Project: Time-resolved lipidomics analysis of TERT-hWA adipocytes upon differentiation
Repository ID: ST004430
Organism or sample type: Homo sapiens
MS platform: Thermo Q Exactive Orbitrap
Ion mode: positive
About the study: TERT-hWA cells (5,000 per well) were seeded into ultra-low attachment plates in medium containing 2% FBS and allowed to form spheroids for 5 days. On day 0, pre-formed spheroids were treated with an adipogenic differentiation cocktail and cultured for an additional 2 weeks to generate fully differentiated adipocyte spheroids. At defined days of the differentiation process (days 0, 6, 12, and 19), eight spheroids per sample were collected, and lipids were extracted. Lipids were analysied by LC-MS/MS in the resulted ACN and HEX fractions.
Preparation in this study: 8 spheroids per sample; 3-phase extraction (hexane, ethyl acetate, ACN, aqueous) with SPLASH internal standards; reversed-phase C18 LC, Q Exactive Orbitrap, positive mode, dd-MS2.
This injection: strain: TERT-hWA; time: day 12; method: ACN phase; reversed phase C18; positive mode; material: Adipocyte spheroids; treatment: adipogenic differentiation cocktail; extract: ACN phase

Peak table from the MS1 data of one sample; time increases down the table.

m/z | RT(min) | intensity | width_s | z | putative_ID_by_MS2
803.544 | 5.58 | 6.1e5 | 46 | 1 |
413.267 | 5.63 | 1.0e7 | 73 | 1 |
429.241 | 5.63 | 2.3e6 | 76 | 1 |
454.293 | 5.63 | 4.2e5 | 81 | 1 |
527.403 | 5.63 | 3.7e5 | 11 | 2 |
391.285 | 5.68 | 2.0e7 | 62 | 1 |
505.390 | 5.68 | 3.2e5 | 14 | 2 |
300.896 | 5.68 | 2.6e5 | 467 | 1 |
368.883 | 5.68 | 2.1e5 | 451 | - |
436.343 | 5.72 | 2.2e7 | 65 | 1 | C26H46NO4+
492.405 | 5.72 | 5.9e5 | 30 | 1 |
422.327 | 5.72 | 4.1e5 | 70 | 1 |
450.358 | 5.72 | 2.4e5 | 49 | 1 |
483.377 | 5.72 | 2.2e5 | 11 | 2 |
358.251 | 5.72 | 2.2e5 | 947 | 1 |
590.398 | 5.76 | 5.0e5 | 54 | 1 |
560.423 | 5.76 | 2.4e5 | 54 | 1 |
416.374 | 5.81 | 9.3e6 | 13 | 1 |
371.316 | 5.81 | 8.0e6 | 13 | 1 | Di(2-ethylhexyl) adipate, C22H42O4 [M+H]+
393.298 | 5.81 | 5.7e6 | 13 | 1 |
388.343 | 5.81 | 3.7e6 | 13 | 1 | C22H42O4 [M+NH4]+
409.272 | 5.81 | 8.4e5 | 13 | 1 |
783.575 | 5.81 | 4.3e5 | 13 | 1 |
402.358 | 5.81 | 2.9e5 | 16 | 1 |
322.186 | 5.81 | 2.2e5 | 1101 | 1 |
505.364 | 5.85 | 1.1e6 | 54 | - |
436.871 | 5.85 | 2.0e5 | 430 | - |
567.322 | 5.94 | 1.7e5 | 51 | - |
545.340 | 5.99 | 3.6e5 | 54 | - |
562.366 | 5.99 | 3.0e5 | 54 | 1 |
478.178 | 6.08 | 2.4e5 | 49 | 1 |
538.145 | 6.08 | 2.3e5 | 35 | 1 |
476.329 | 6.12 | 2.3e6 | 54 | 1 |
504.361 | 6.17 | 3.5e6 | 54 | - |
459.303 | 6.17 | 7.6e5 | 54 | 1 |
506.367 | 6.17 | 2.1e5 | 54 | - |
481.285 | 6.21 | 7.4e5 | 48 | 1 |
497.259 | 6.21 | 2.3e5 | 51 | 1 |
702.214 | 6.26 | 9.2e5 | 11 | 1 |
730.246 | 6.26 | 1.6e5 | 11 | 1 |
983.566 | 6.30 | 2.5e5 | 16 | 1 |
419.316 | 6.35 | 1.6e6 | 56 | - |
368.425 | 6.35 | 4.0e5 | 37 | 1 |
457.272 | 6.39 | 3.1e5 | 59 | - |
441.298 | 6.43 | 1.3e6 | 59 | 1 |
464.374 | 6.48 | 1.4e6 | 75 | 1 |
420.320 | 6.48 | 4.6e5 | 56 | 1 |
531.311 | 6.52 | 1.6e5 | 11 | - |
548.387 | 6.61 | 1.4e6 | 11 | 1 |
503.329 | 6.61 | 9.9e5 | 8 | 1 |
520.356 | 6.61 | 5.8e5 | 11 | 1 |
525.311 | 6.61 | 2.0e5 | 11 | - |
442.332 | 6.61 | 1.9e5 | 40 | 1 |
312.326 | 6.83 | 2.6e5 | 29 | 1 |
338.342 | 6.92 | 6.1e5 | 13 | 1 |
478.390 | 6.92 | 6.0e5 | 50 | 1 |
824.529 | 6.92 | 1.8e5 | 11 | - | PI 32:2, C41H75O13P [M+NH4]+
433.332 | 6.97 | 5.6e5 | 42 | 1 |
455.314 | 6.97 | 5.4e5 | 37 | 1 |
575.374 | 7.05 | 2.0e5 | 8 | - |
516.427 | 7.05 | 1.6e5 | 29 | 1 |
612.164 | 7.14 | 2.9e5 | 19 | 1 |
552.198 | 7.19 | 9.9e5 | 29 | 1 |
776.233 | 7.19 | 6.6e5 | 13 | 1 |
647.423 | 7.23 | 1.7e5 | 11 | - |
676.492 | 7.32 | 1.8e5 | 27 | 1 | PC 28:1, C36H70NO8P [M+H]+
492.405 | 7.41 | 4.2e6 | 42 | 1 |
485.304 | 7.41 | 1.1e6 | 40 | 1 |
702.508 | 7.41 | 6.0e5 | 19 | 1 | PC 30:2, C38H72NO8P [M+H]+
447.347 | 7.45 | 4.8e6 | 40 | 1 |
469.330 | 7.50 | 4.3e6 | 40 | 1 |
915.670 | 7.50 | 1.6e5 | 21 | 1 |
425.363 | 7.76 | 4.0e5 | 45 | 1 |
576.405 | 7.76 | 3.9e5 | 11 | 1 |
461.363 | 7.90 | 5.3e5 | 35 | - |
483.345 | 7.94 | 5.7e5 | 32 | 1 |
506.421 | 7.94 | 5.1e5 | 35 | 1 | C31H56NO4+
470.421 | 7.94 | 3.2e5 | 50 | - |
852.561 | 7.94 | 3.1e5 | 13 | 1 | PI 34:2, C43H79O13P [M+NH4]+
826.545 | 7.98 | 5.9e5 | 11 | 1 | PI 32:1, C41H77O13P [M+NH4]+
549.489 | 7.98 | 1.9e5 | 11 | - | C35H66O5 [M+H-H2O]+
876.561 | 8.03 | 4.7e5 | 13 | 1 |
850.252 | 8.21 | 4.1e5 | 11 | 1 |
516.427 | 8.21 | 3.3e5 | 21 | 1 | C29H54O6 [M+NH4]+
521.382 | 8.21 | 2.6e5 | 21 | 1 |
544.458 | 8.21 | 2.0e5 | 19 | 1 |
804.555 | 8.21 | 1.6e5 | 21 | 1 |
734.498 | 8.25 | 7.7e5 | 16 | 1 | PS 32:1, C38H72NO10P [M+H]+
686.183 | 8.29 | 2.2e5 | 16 | 1 |
462.362 | 8.34 | 2.6e5 | 21 | 1 |
467.317 | 8.34 | 2.0e5 | 21 | 1 |
490.393 | 8.34 | 1.8e5 | 21 | 1 |
626.216 | 8.38 | 1.3e6 | 16 | 1 |
675.544 | 8.47 | 4.4e5 | 21 | 1 | SM 32:1;O2, C37H75N2O6P [M+H]+
847.604 | 8.47 | 3.7e5 | 13 | 1 |
678.507 | 8.52 | 4.7e5 | 21 | 1 | C36H72NO8P [M+H]+
730.539 | 8.56 | 1.7e7 | 24 | 1 | C40H77NO8P+
553.390 | 8.56 | 4.1e5 | 13 | 1 |
701.560 | 8.56 | 3.9e5 | 27 | 1 | SM 34:2;O2, C39H77N2O6P [M+H]+
531.408 | 8.56 | 2.8e5 | 13 | 1 |
704.523 | 8.60 | 5.7e6 | 27 | 1 | C38H75NO8P+
752.520 | 8.69 | 9.8e5 | 24 | 1 | C40H76NO8P [M+Na]+
688.492 | 8.74 | 2.4e6 | 13 | 1 |
726.505 | 8.74 | 4.5e5 | 24 | 1 | C38H74NNaO8P+
755.558 | 8.74 | 3.8e5 | 16 | - |
710.474 | 8.74 | 2.9e5 | 13 | 1 |
820.508 | 8.74 | 2.1e5 | 24 | 1 |
759.588 | 8.78 | 4.3e6 | 13 | 1 |
570.548 | 8.78 | 1.1e6 | 13 | 1 |
764.544 | 8.78 | 8.4e5 | 13 | 1 |
742.561 | 8.78 | 5.5e5 | 13 | 1 |
786.525 | 8.78 | 4.1e5 | 16 | 1 |
662.476 | 8.78 | 2.5e5 | 21 | 1 |
758.583 | 8.78 | 2.4e5 | 11 | - |
854.513 | 8.78 | 1.7e5 | 13 | 1 |
1194.819 | 8.83 | 2.3e5 | 11 | 1 |
756.555 | 9.05 | 6.8e5 | 59 | - | PC 34:3, C42H78NO8P [M+H]+
780.555 | 9.09 | 6.5e5 | 24 | 1 | PC 36:5, C44H78NO8P [M+H]+
854.576 | 9.14 | 3.7e5 | 13 | 1 | PI 34:1, C43H81O13P [M+NH4]+
757.558 | 9.18 | 3.2e5 | 56 | - |
689.560 | 9.18 | 2.4e5 | 21 | 1 |
738.508 | 9.23 | 3.0e5 | 13 | 1 | C41H73NO8P+
924.271 | 9.23 | 2.9e5 | 11 | 1 |
904.592 | 9.23 | 2.0e5 | 13 | 1 |
718.539 | 9.27 | 4.0e5 | 27 | 1 |
624.848 | 9.27 | 2.0e5 | 321 | - |
752.489 | 9.49 | 1.2e6 | 14 | 1 |
762.529 | 9.49 | 4.3e5 | 19 | 1 | PS 34:1, C40H76NO10P [M+H]+
353.248 | 9.49 | 3.6e5 | 14 | 1 |
547.400 | 9.49 | 3.1e5 | 14 | 1 |
443.280 | 9.49 | 2.9e5 | 11 | 1 |
569.382 | 9.49 | 2.8e5 | 14 | 1 |
544.458 | 9.49 | 2.4e5 | 16 | 1 | C31H58O6 [M+NH4]+
549.413 | 9.49 | 2.3e5 | 16 | 1 | C31H58O6 [M+Na]+
383.222 | 9.49 | 2.1e5 | 14 | - |
757.445 | 9.49 | 1.6e5 | 14 | - |
700.235 | 9.58 | 6.5e5 | 13 | 1 |
806.570 | 9.58 | 3.8e5 | 27 | 1 | PC 38:6, C46H80NO8P [M+H]+
255.059 | 9.63 | 2.0e5 | 347 | - |
536.166 | 9.67 | 1.8e6 | 19 | 1 |
764.522 | 9.72 | 3.4e5 | 13 | 1 | C43H75NO8P+
738.646 | 9.85 | 1.7e7 | 22 | 1 |
758.569 | 9.85 | 1.3e7 | 27 | 1 | C42H81NO8P+
703.575 | 9.85 | 6.2e6 | 24 | 1 |
760.628 | 9.85 | 2.4e6 | 24 | 1 |
780.551 | 9.85 | 1.4e6 | 30 | 1 | C42H80NO8P [M+Na]+
828.615 | 9.85 | 3.9e5 | 22 | 1 |
722.512 | 9.85 | 3.1e5 | 16 | 1 | C41H73NO7P+
706.538 | 9.90 | 3.4e6 | 25 | 1 | PC 30:0, C38H76NO8P [M+H]+
725.557 | 9.90 | 7.3e5 | 24 | 1 |
737.640 | 9.90 | 6.9e5 | 24 | - |
732.609 | 9.90 | 4.7e5 | 27 | 1 |
757.582 | 9.90 | 2.8e5 | 22 | 2 |
848.539 | 9.90 | 2.7e5 | 27 | 1 |
732.642 | 9.90 | 2.5e5 | 25 | 1 |
740.044 | 9.90 | 1.6e5 | 16 | 2 |
732.554 | 9.94 | 1.0e8 | 25 | 1 |
782.569 | 9.94 | 2.4e6 | 25 | 1 |
808.585 | 9.94 | 9.8e5 | 25 | 1 |
743.545 | 9.94 | 4.5e5 | 16 | 2 |
890.510 | 9.94 | 3.9e5 | 25 | 1 |
804.551 | 9.94 | 3.0e5 | 25 | 1 |
739.596 | 9.94 | 2.4e5 | 25 | 1 |
958.499 | 9.94 | 2.3e5 | 19 | 1 |
768.043 | 9.94 | 1.8e5 | 27 | 2 |
754.535 | 9.99 | 1.2e7 | 25 | 1 |
716.523 | 9.99 | 2.5e6 | 16 | 1 | PE 34:2, C39H74NO8P [M+H]+
822.523 | 9.99 | 2.5e6 | 25 | 1 |
755.037 | 9.99 | 8.6e5 | 19 | 1 |
770.509 | 9.99 | 7.1e5 | 22 | 1 |
839.511 | 9.99 | 1.9e5 | 25 | 1 |
738.503 | 10.03 | 3.5e5 | 16 | 1 |
728.521 | 10.03 | 3.4e5 | 25 | 1 |
812.493 | 10.03 | 2.5e5 | 25 | - |
690.507 | 10.08 | 1.3e7 | 14 | 1 |
740.522 | 10.08 | 2.3e6 | 14 | 1 | C41H75NO8P+
712.489 | 10.08 | 1.6e6 | 14 | 1 |
766.538 | 10.08 | 7.1e5 | 19 | 1 | C43H77NO8P+
734.472 | 10.08 | 5.7e5 | 16 | 1 |
762.501 | 10.08 | 2.9e5 | 14 | 1 |
802.458 | 10.08 | 2.3e5 | 16 | 1 |
998.289 | 10.22 | 2.2e5 | 11 | 1 |
509.505 | 10.35 | 5.3e5 | 16 | 1 | C32H65N2O2+
531.486 | 10.35 | 2.4e5 | 14 | 1 |
554.562 | 10.35 | 2.3e5 | 19 | 1 |
765.065 | 10.44 | 2.6e5 | 16 | 2 |
843.582 | 10.49 | 3.1e6 | 22 | 1 |
776.096 | 10.49 | 1.2e6 | 16 | 1 |
753.684 | 10.49 | 8.6e5 | 27 | 1 |
784.584 | 10.49 | 8.5e5 | 71 | 1 |
753.557 | 10.49 | 8.0e5 | 19 | - |
764.603 | 10.49 | 6.9e5 | 16 | 2 |
833.552 | 10.49 | 3.2e5 | 24 | 1 |
753.523 | 10.49 | 3.1e5 | 24 | - |
979.558 | 10.49 | 2.5e5 | 24 | 1 |
842.577 | 10.49 | 1.9e5 | 19 | - |
860.570 | 10.49 | 1.9e5 | 22 | 1 |
736.607 | 10.49 | 1.7e5 | 16 | 1 |
753.614 | 10.53 | 1.3e8 | 27 | 1 |
775.594 | 10.53 | 1.4e7 | 22 | 1 |
752.608 | 10.53 | 8.0e6 | 27 | - |
774.588 | 10.53 | 8.5e5 | 24 | - |
791.567 | 10.53 | 7.5e5 | 22 | 1 |
911.570 | 10.53 | 5.0e5 | 24 | 1 |
742.575 | 10.53 | 3.3e5 | 41 | 1 |
751.600 | 10.53 | 2.8e5 | 24 | - |
772.584 | 10.53 | 2.3e5 | 35 | 1 |
775.094 | 10.53 | 1.7e5 | 16 | - |
746.570 | 10.58 | 7.4e5 | 33 | 1 | C41H80NO8P [M+H]+
716.559 | 10.63 | 1.0e6 | 33 | 1 | C40H78NO7P [M+H]+
720.554 | 10.63 | 1.6e5 | 46 | 1 |
711.567 | 10.67 | 1.7e6 | 16 | 1 |
750.544 | 10.67 | 5.2e5 | 11 | 1 | C43H77NO7P+
722.510 | 10.67 | 2.5e5 | 11 | - | C39H74NNaO7P+
700.528 | 10.72 | 1.7e6 | 16 | 1 | C39H75NO7P+
587.465 | 10.72 | 4.5e5 | 11 | 1 |
582.510 | 10.72 | 2.7e5 | 14 | - | DG 32:2, C35H64O5 [M+NH4]+
724.529 | 10.76 | 1.3e6 | 16 | 1 |
790.560 | 10.76 | 3.0e5 | 22 | - |
746.510 | 10.76 | 1.7e5 | 19 | - |
663.454 | 10.81 | 3.3e7 | 14 | 1 | Tris(2,4-di-tert-butylphenyl)phosphate, C42H63O4P [M+H]+
708.512 | 10.81 | 3.3e7 | 16 | 1 |
685.436 | 10.81 | 1.6e7 | 16 | 1 |
764.574 | 10.81 | 6.3e6 | 16 | 1 |
674.512 | 10.81 | 4.7e6 | 16 | 1 |
736.543 | 10.81 | 1.6e6 | 16 | 1 |
723.509 | 10.81 | 1.2e6 | 14 | - |
726.463 | 10.81 | 1.1e6 | 14 | 1 |
744.591 | 10.81 | 4.3e5 | 32 | 1 |
778.590 | 10.81 | 4.2e5 | 11 | 1 |
784.529 | 10.81 | 3.0e5 | 13 | 1 |
718.476 | 10.81 | 2.8e5 | 16 | 1 |
745.494 | 10.81 | 1.9e5 | 14 | - |
680.481 | 10.85 | 3.0e7 | 14 | 1 |
701.410 | 10.85 | 3.4e6 | 16 | 1 |
750.560 | 10.85 | 2.4e6 | 13 | 1 |
694.496 | 10.85 | 1.1e6 | 16 | 1 |
722.529 | 10.85 | 3.6e5 | 13 | - |
796.564 | 10.85 | 2.5e5 | 13 | 1 |
1075.713 | 10.85 | 2.3e5 | 13 | 1 |
708.447 | 10.85 | 2.2e5 | 13 | - |
792.606 | 10.85 | 2.0e5 | 11 | 1 |
721.508 | 10.85 | 2.0e5 | 13 | - |
610.185 | 10.90 | 8.7e6 | 16 | 1 |
810.601 | 10.90 | 3.9e5 | 30 | 1 | PC 38:4, C46H84NO8P [M+H]+
452.323 | 10.94 | 4.2e5 | 1903 | - |
834.601 | 10.94 | 1.9e5 | 24 | 1 |
718.575 | 10.99 | 9.0e5 | 32 | 1 | PC O-32:1, C40H80NO7P [M+H]+
768.554 | 11.03 | 2.7e5 | 16 | 1 |
742.539 | 11.12 | 2.1e5 | 16 | - |
550.218 | 11.21 | 2.2e5 | 16 | 1 |
786.601 | 11.26 | 4.3e6 | 32 | 1 | C44H85NO8P+
731.469 | 11.26 | 2.9e5 | 13 | 1 |
808.583 | 11.30 | 3.6e5 | 32 | 1 |
537.396 | 11.30 | 3.4e5 | 16 | 1 |
532.440 | 11.30 | 1.9e5 | 16 | - |
760.586 | 11.34 | 2.3e7 | 29 | 1 | C42H82NO8P [M+H]+
744.555 | 11.34 | 6.7e5 | 16 | 1 |
850.555 | 11.34 | 3.8e5 | 27 | 1 |
782.568 | 11.39 | 1.9e6 | 27 | 1 | C42H82NNaO8P+
756.553 | 11.43 | 1.9e5 | 29 | 1 |
731.607 | 11.43 | 1.7e5 | 29 | 1 |
836.617 | 11.43 | 1.6e5 | 27 | 1 |
718.540 | 11.48 | 3.0e6 | 16 | 1 |
734.570 | 11.48 | 2.3e6 | 32 | 1 |
740.522 | 11.48 | 4.8e5 | 16 | 1 |
762.503 | 11.48 | 2.1e5 | 16 | 1 |
768.555 | 11.52 | 8.6e5 | 16 | 1 |
752.560 | 11.70 | 2.3e5 | 19 | - |
726.544 | 11.83 | 2.4e5 | 19 | 1 |
537.536 | 11.92 | 1.3e7 | 16 | 1 |
559.518 | 11.92 | 6.9e6 | 19 | 1 |
582.594 | 11.92 | 5.2e6 | 16 | 1 |
638.657 | 11.92 | 7.5e5 | 16 | 1 |
575.492 | 11.92 | 5.7e5 | 16 | 1 |
624.641 | 11.92 | 2.6e5 | 16 | 1 |
568.579 | 11.92 | 1.9e5 | 16 | 1 |
610.626 | 11.92 | 1.6e5 | 16 | 1 |
1096.047 | 11.92 | 1.6e5 | 11 | 1 |
684.204 | 12.01 | 1.3e7 | 13 | 1 |
728.560 | 12.05 | 4.3e5 | 19 | 1 | C41H79NO7P+
812.617 | 12.10 | 1.6e5 | 83 | 1 |
589.482 | 12.19 | 3.6e5 | 13 | 1 |
584.526 | 12.19 | 1.6e5 | 13 | 1 |
702.544 | 12.23 | 1.6e6 | 19 | 1 | C39H76NO7P [M+H]+
744.591 | 12.23 | 4.8e5 | 40 | 1 |
752.560 | 12.23 | 3.0e5 | 16 | 1 | C43H79NO7P+
724.527 | 12.23 | 2.9e5 | 19 | 1 | C39H76NO7P [M+Na]+
679.432 | 12.28 | 1.9e5 | 13 | - |
430.244 | 12.28 | 1.9e5 | 953 | - |
744.171 | 12.32 | 4.0e5 | 19 | 1 |
746.607 | 12.55 | 3.4e5 | 46 | 1 |
624.237 | 12.59 | 3.7e6 | 16 | 1 |
811.670 | 12.82 | 2.4e5 | 49 | 1 |
746.570 | 12.91 | 2.8e5 | 19 | 1 |
788.617 | 13.00 | 1.2e6 | 38 | 1 | PC 36:1, C44H86NO8P [M+H]+
548.505 | 13.14 | 1.7e7 | 19 | 1 | C35H66NO3+
569.434 | 13.14 | 6.4e6 | 22 | 1 |
576.536 | 13.14 | 5.2e6 | 19 | 1 |
553.460 | 13.14 | 2.2e6 | 19 | 1 |
475.415 | 13.14 | 5.7e5 | 19 | 1 |
531.478 | 13.14 | 2.9e5 | 13 | 1 |
562.520 | 13.14 | 2.1e5 | 22 | 1 |
758.222 | 13.23 | 7.4e6 | 16 | 1 |
565.568 | 13.49 | 6.4e6 | 16 | 1 |
587.549 | 13.49 | 3.8e6 | 16 | 1 |
610.625 | 13.49 | 2.1e6 | 16 | 1 |
643.528 | 13.49 | 2.6e5 | 16 | 1 |
638.572 | 13.49 | 2.1e5 | 13 | 1 |
666.688 | 13.54 | 3.6e5 | 19 | 1 |
603.523 | 13.54 | 3.0e5 | 16 | 1 |
617.512 | 13.63 | 2.2e5 | 16 | 1 |
818.189 | 13.63 | 2.1e5 | 19 | 1 |
730.575 | 13.67 | 2.3e5 | 19 | 1 |
698.256 | 13.85 | 7.0e6 | 13 | 1 |
726.287 | 13.85 | 1.9e5 | 13 | 1 |
813.686 | 14.16 | 8.3e5 | 48 | 1 | SM 42:2;O2, C47H93N2O6P [M+H]+
654.568 | 14.16 | 1.9e5 | 13 | 1 |
659.524 | 14.16 | 1.7e5 | 13 | - |
832.242 | 14.38 | 2.3e6 | 13 | 1 |
647.460 | 14.43 | 3.9e6 | 16 | 1 |
787.670 | 14.65 | 2.0e5 | 48 | 1 |
772.275 | 15.00 | 2.9e6 | 16 | 1 |
593.599 | 15.05 | 1.1e6 | 21 | 1 |
615.581 | 15.05 | 6.5e5 | 24 | 1 |
638.657 | 15.05 | 3.5e5 | 21 | 1 |
906.260 | 15.40 | 6.1e5 | 16 | 1 |
846.294 | 16.03 | 5.9e5 | 13 | 1 |
815.701 | 16.16 | 2.4e5 | 61 | 1 | SM 42:1;O2, C47H95N2O6P [M+H]+
980.279 | 16.29 | 2.9e5 | 13 | 1 |
1054.299 | 17.13 | 2.9e5 | 13 | 1 |
351.100 | 17.66 | 2.8e5 | 942 | - |
1129.318 | 17.93 | 2.8e5 | 13 | 1 |
1128.318 | 17.93 | 2.4e5 | 13 | - |
770.852 | 18.90 | 2.2e5 | 863 | - |
702.864 | 18.99 | 3.1e5 | 892 | 1 |
820.740 | 19.57 | 1.8e5 | 19 | 1 |
825.695 | 19.57 | 1.8e5 | 19 | 1 |
705.583 | 19.66 | 1.7e5 | 19 | 1 |
566.890 | 19.75 | 6.3e5 | 948 | - |
498.902 | 19.79 | 9.8e5 | 948 | - |
634.877 | 20.02 | 4.5e5 | 934 | - |
624.848 | 20.02 | 3.4e5 | 953 | - |
515.892 | 20.50 | 1.9e5 | 923 | - |
905.757 | 20.59 | 1.9e5 | 21 | 1 |
692.836 | 20.64 | 2.8e5 | 894 | - |
848.771 | 20.64 | 2.2e5 | 16 | 1 |
853.726 | 20.64 | 1.8e5 | 32 | 1 |
900.803 | 20.64 | 1.7e5 | 19 | 1 |
879.742 | 20.77 | 2.8e5 | 16 | 1 |
874.787 | 20.77 | 2.6e5 | 19 | 1 |
556.861 | 21.03 | 4.4e5 | 958 | - |
760.823 | 21.34 | 2.0e5 | 897 | - |
907.774 | 21.52 | 2.6e5 | 21 | 1 |
902.818 | 21.52 | 2.4e5 | 24 | 1 |
881.758 | 21.65 | 2.8e5 | 21 | 1 | C55H102O6 [M+Na]+
876.802 | 21.65 | 2.7e5 | 21 | 1 | TG 52:2, C55H102O6 [M+NH4]+
430.914 | 21.70 | 1.4e6 | 958 | - |
850.787 | 21.83 | 1.7e5 | 16 | 1 |
855.743 | 21.87 | 1.6e5 | 19 | 1 |
317.115 | 22.01 | 2.1e5 | 910 | - |
393.299 | 22.05 | 3.7e5 | 1306 | - |
359.241 | 22.36 | 1.9e5 | 846 | - |
478.844 | 25.10 | 2.1e5 | 955 | - |
354.286 | 26.87 | 4.0e5 | 937 | - |
361.222 | 26.96 | 4.1e5 | 713 | - | Tributyl citrate, C18H32O7 [M+H]+
283.263 | 27.13 | 4.7e5 | 1374 | - | C18H35O2+
251.047 | 27.13 | 4.4e5 | 825 | - |
420.320 | 27.13 | 1.9e5 | 522 | - |
391.285 | 27.27 | 8.8e6 | 777 | 1 |
279.159 | 27.27 | 7.3e6 | 828 | - | C16H23O4+
548.505 | 27.27 | 3.5e6 | 509 | 1 | C35H66NO3+
313.144 | 27.27 | 3.1e6 | 907 | - | C19H20O4 [M+H]+
327.008 | 27.27 | 2.9e6 | 884 | - |
378.249 | 27.27 | 3.6e5 | 750 | - |
363.253 | 27.27 | 1.9e5 | 666 | - |
262.913 | 27.27 | 1.9e5 | 366 | - |
492.442 | 27.27 | 1.7e5 | 355 | - |
315.253 | 27.27 | 1.6e5 | 780 | - |
251.186 | 27.31 | 6.6e5 | 1234 | - | C12H27O5+
562.367 | 27.31 | 1.7e5 | 668 | - |
492.406 | 27.36 | 5.1e5 | 650 | - | C30H54NO4+
545.340 | 27.36 | 3.9e5 | 599 | - |
369.125 | 27.40 | 6.7e5 | 809 | - | C21H22O4P+
399.230 | 27.40 | 2.9e5 | 844 | - |
277.129 | 27.44 | 5.5e5 | 913 | - | C12H21O7+
550.511 | 27.44 | 2.9e5 | 453 | - |
253.180 | 27.49 | 1.7e5 | 783 | - |
252.998 | 27.53 | 1.6e5 | 626 | - |
314.147 | 27.58 | 6.8e5 | 783 | - |
271.146 | 27.58 | 4.3e5 | 713 | - |
370.129 | 27.58 | 1.7e5 | 671 | - |
329.005 | 27.62 | 2.7e6 | 907 | - |
327.078 | 27.67 | 1.3e6 | 828 | - |
438.380 | 27.67 | 6.0e5 | 1236 | - | C23H52NO6+
419.316 | 27.67 | 5.7e5 | 711 | - | C26H43O4+
318.191 | 27.67 | 2.1e5 | 780 | - |
478.390 | 27.71 | 3.2e5 | 660 | - |
272.186 | 27.71 | 2.3e5 | 780 | - |
363.172 | 27.75 | 1.9e5 | 878 | - |
